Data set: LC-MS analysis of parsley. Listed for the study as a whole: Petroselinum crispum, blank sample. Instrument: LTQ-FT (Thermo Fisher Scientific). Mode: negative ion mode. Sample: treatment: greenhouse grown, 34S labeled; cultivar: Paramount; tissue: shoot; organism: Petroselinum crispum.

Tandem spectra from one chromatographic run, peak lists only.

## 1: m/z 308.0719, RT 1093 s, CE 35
above 15% of base peak	290.0085 272.1571 254.1612 179.0455 127.9563
below 15%	281.2094 274.2334 264.1489 214.9713 210.2586 197.0649 162.0028 145.0493 142.9261

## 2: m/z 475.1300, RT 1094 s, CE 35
above 15% of base peak	457.1326 445.0496 430.8727 425.0280 413.0313 399.3385 387.2341 385.2633 346.0169 344.2496 341.2271 299.2572
below 15%	446.7897 439.2916 429.3105 371.3486 359.6849 358.8577 344.8763 330.7736 318.9414 282.7768 217.1588 180.1508 133.0289

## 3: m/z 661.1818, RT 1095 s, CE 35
above 15% of base peak	643.3094 629.2310 585.2825 513.1885 471.1725
below 15%	619.2971 611.1782 601.2238 569.1846 567.2870 549.3754 495.4016 453.2748 435.0622 420.9299 411.1683 393.1898 361.2720 321.2546

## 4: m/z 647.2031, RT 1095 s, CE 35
above 15% of base peak	615.1984 605.2758 587.1540 415.2922 397.2432 265.2258
below 15%	597.2119 588.1551 573.2354 555.2177 529.2603 514.2392 513.4105 493.2855 492.5859 471.3241 456.8814 403.2596 379.1736 377.1678 373.7670 305.0845 298.9552 295.2390 283.0332 273.1120 245.1925 226.9675

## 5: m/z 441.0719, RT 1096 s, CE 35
above 15% of base peak	395.1054
below 15%	422.9601 420.6511 405.2433 396.9245 379.1148 357.1322 354.1096 352.3115 343.7065 343.0824 341.2109 336.9271 334.6990 311.2797 307.0782 278.9160 255.2160 221.1368 191.2324 175.0091 173.1493 155.1238

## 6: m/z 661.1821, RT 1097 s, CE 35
above 15% of base peak	643.2476 629.2849 585.2170 567.2300 513.2107 471.1855
below 15%	619.1462 617.2441 611.3367 601.3056 587.0912 583.5223 569.2779 553.3054 535.1642 525.2984 507.2376 495.1839 463.0930 453.2525 435.0605 429.4009 411.1776 381.1568 358.9410 244.9417

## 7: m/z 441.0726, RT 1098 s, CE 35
above 15% of base peak	422.9881 397.0558 395.1383
below 15%	379.0829 369.1496 361.0613 343.1973 341.4229 336.8117 308.9940 304.9515 261.9820 251.3160 175.0958 133.1671

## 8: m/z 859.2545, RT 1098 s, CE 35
above 15% of base peak	839.1817 725.2687 644.8229 517.1135 516.2966

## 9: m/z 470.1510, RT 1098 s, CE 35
above 15% of base peak	425.0153 386.9698 342.2329 341.0996
below 15%	438.9022 424.1571 410.9289 382.7931 367.1545 321.2859 248.9631 244.7713 175.1250

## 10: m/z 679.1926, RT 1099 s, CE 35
above 15% of base peak	645.0279 573.9462 548.6052 507.3477 505.4459 356.1202

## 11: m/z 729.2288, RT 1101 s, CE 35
above 15% of base peak	709.2824 638.7822 553.1011 387.1882 323.1345

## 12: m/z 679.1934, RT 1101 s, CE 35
above 15% of base peak	549.7374 518.7138 337.2291 335.3029

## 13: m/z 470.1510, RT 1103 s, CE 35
above 15% of base peak	341.1680
below 15%	451.9518

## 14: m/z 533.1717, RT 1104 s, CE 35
above 15% of base peak	191.1416
below 15%	385.1290 359.1396

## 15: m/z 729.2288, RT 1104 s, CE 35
above 15% of base peak	685.7045 644.7188 562.8694 557.3876 515.4865 387.2446

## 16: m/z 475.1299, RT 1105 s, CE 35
above 15% of base peak	457.9364 430.1690 388.9745 346.8623 342.1469 338.9120 306.8277 300.0366
below 15%	432.4742 414.3536 402.0422 386.0521 378.0200 371.0640 354.9188 299.0576 285.0754 191.0412

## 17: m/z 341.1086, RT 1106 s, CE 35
above 15% of base peak	178.9724 160.9751 143.0143 112.9459
below 15%	323.0414 295.1655 281.0663 149.0462 130.9577 124.9986 118.9890 101.0006

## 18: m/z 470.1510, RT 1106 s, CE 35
above 15% of base peak	341.1207
below 15%	451.1338 178.9295

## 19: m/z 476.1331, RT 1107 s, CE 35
above 15% of base peak	457.8659 433.6875 414.3631 388.8738 347.0169 300.0841 290.1234 174.9762 132.9763
below 15%	398.0712 386.3536 370.1847 346.0129 342.3320 285.9297 283.9685 268.0082

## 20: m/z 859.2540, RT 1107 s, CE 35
above 15% of base peak	647.5090 645.6138 644.9938 512.4543
below 15%	600.6691 461.2612 383.1914

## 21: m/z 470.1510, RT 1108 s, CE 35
above 15% of base peak	424.9569 386.9834 342.3010 341.1449
below 15%	453.0569 428.3566 426.7940 411.0924 395.0202 384.3785 383.3011 381.0827 339.0706 295.2048 143.0777

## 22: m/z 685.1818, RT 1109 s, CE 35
above 15% of base peak	667.2283 625.2126 581.2175 521.2129
below 15%	539.1142 479.0925 437.1085 363.0847 344.9044 343.1180 342.1690 341.3600 321.1727 303.2493 216.9731

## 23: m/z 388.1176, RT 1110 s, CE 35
above 15% of base peak	342.2053
below 15%	341.3081 270.1017 174.9434

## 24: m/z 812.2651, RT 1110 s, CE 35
above 15% of base peak	673.3282 635.8932 532.6527

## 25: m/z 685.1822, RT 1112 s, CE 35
above 15% of base peak	667.1105 625.1505 581.1928 521.1916
below 15%	539.1154 527.3007 479.1348 437.2261 362.8953 344.8635 342.9879 321.0280 303.1121 217.0506

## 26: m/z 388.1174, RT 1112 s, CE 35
above 15% of base peak	342.1320
below 15%	370.3055 341.0635 174.9706

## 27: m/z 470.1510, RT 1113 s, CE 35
above 15% of base peak	425.0226 386.9766 342.2134 341.1060
below 15%	411.1229 179.0169 174.8244

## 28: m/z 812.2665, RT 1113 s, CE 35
above 15% of base peak	640.4017 638.0284 583.9575 469.9014

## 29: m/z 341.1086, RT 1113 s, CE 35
above 15% of base peak	179.9237 178.9315 175.0139
below 15%	324.9824 324.0829 298.0567 296.2394 283.2149 282.2425 280.8824 272.1528 253.8224 212.9714 210.0354 191.0358 162.0437 160.8510 148.9144 144.0989 143.0430 132.0930 130.9311 120.0333 118.9843 114.9951 114.0527 112.9576 101.0290

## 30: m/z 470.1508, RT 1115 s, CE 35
above 15% of base peak	425.1274 342.1626 341.1797
below 15%	452.9933 424.3779 411.2040 387.3038 386.6672 366.9049 339.3706 309.1602 294.9810 179.1922
